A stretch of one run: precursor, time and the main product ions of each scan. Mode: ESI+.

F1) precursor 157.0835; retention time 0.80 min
strong (>30%): 131.9717 157.0833
medium (5-30%): 95.0884 102.0972 109.0972 125.0879 139.0680 140.0744 141.0490 141.9558 155.1020

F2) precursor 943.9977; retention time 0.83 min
strong (>30%): 287.2357 374.8900 381.8043 593.3677 628.9330 639.6700 644.7137 647.2380 656.7974 833.7509 944.0106
medium (5-30%): 597.7878 645.7704 646.1245 647.8862 648.8030 656.8434 656.9913 675.8524 699.0633 704.2722 805.6760 861.8331 865.8578 868.6301 887.9295 926.9522

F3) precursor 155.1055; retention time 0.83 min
strong (>30%): 76.9354 106.9891 109.0618 109.0992 121.1007 125.0233 130.0444
medium (5-30%): 123.0792

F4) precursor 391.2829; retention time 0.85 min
strong (>30%): 127.9176 149.0241 150.0232 167.0432 271.9127
medium (5-30%): 121.0257 149.0961 166.0440 212.9238 275.1583 275.1814 301.2224 319.0971 320.0542 333.0446 345.1499 345.2016 367.0018

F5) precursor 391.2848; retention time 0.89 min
strong (>30%): 149.0268 299.8902 367.2341
medium (5-30%): 135.1205 145.1081 152.0658 162.1101 163.0211 167.0250 223.9866 253.2006 260.1357 344.9055 388.4210
weak (<5%): 321.6815

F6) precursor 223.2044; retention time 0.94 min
strong (>30%): 111.0769 139.1409 149.0230 159.0232 165.1727 177.0580 178.0722 202.9935 207.1318 207.1691
medium (5-30%): 111.0539 139.0001 147.1122 156.9967 170.7886 203.0530

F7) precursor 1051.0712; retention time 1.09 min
strong (>30%): 129.0508 301.1428 325.0978 496.8809 517.8202 538.8542 679.8431 754.7486 843.9606 849.3001 852.6443
medium (5-30%): 253.2101 356.8353 568.9285 591.9099 712.9299 755.0494 833.3552 836.6046 870.7147 921.1994 923.9984 928.7174
weak (<5%): 481.5398

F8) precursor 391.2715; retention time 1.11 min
strong (>30%): 149.0223 150.0305 215.0605 220.9348 223.0729 239.0754 275.0754 276.2088 285.1919 300.8145 307.3183 325.1981 335.2489 349.1841
medium (5-30%): 113.8843 342.8201

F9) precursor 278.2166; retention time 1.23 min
strong (>30%): 149.0218 180.1447 181.0862 221.1422 236.2070 239.1157
medium (5-30%): 116.9313 161.1133 164.0750 203.0560 220.9321 230.8328 255.0060

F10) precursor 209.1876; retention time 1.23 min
strong (>30%): 76.9582 105.0709 109.0640 129.9856 175.1391 193.0820 195.1229 207.1090 209.1909
medium (5-30%): 91.9455 135.1206

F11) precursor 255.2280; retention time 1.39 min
strong (>30%): 117.0927 120.9752 128.9211 135.1158 143.9906 153.0565 153.1181 165.1628 171.0644 186.1618 195.1783 195.9075 197.1128 202.0191 206.0304 209.1590 213.0078 213.1792 216.9386 217.0500 219.2145 222.8917 235.0611 236.0600 236.9538 238.2269 239.1402 239.2510 241.1110 253.1911 253.2180
medium (5-30%): 118.8372

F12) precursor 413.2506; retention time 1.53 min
strong (>30%): 189.0159 267.1614 296.1931 303.1909 331.1691 335.1142 370.2534 372.6547
medium (5-30%): 363.0544

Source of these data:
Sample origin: Homo sapiens
MS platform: maXis
Preparation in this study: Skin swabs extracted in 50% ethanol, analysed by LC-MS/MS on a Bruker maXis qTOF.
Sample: time: day 9; material: facial skin swab
Dataset: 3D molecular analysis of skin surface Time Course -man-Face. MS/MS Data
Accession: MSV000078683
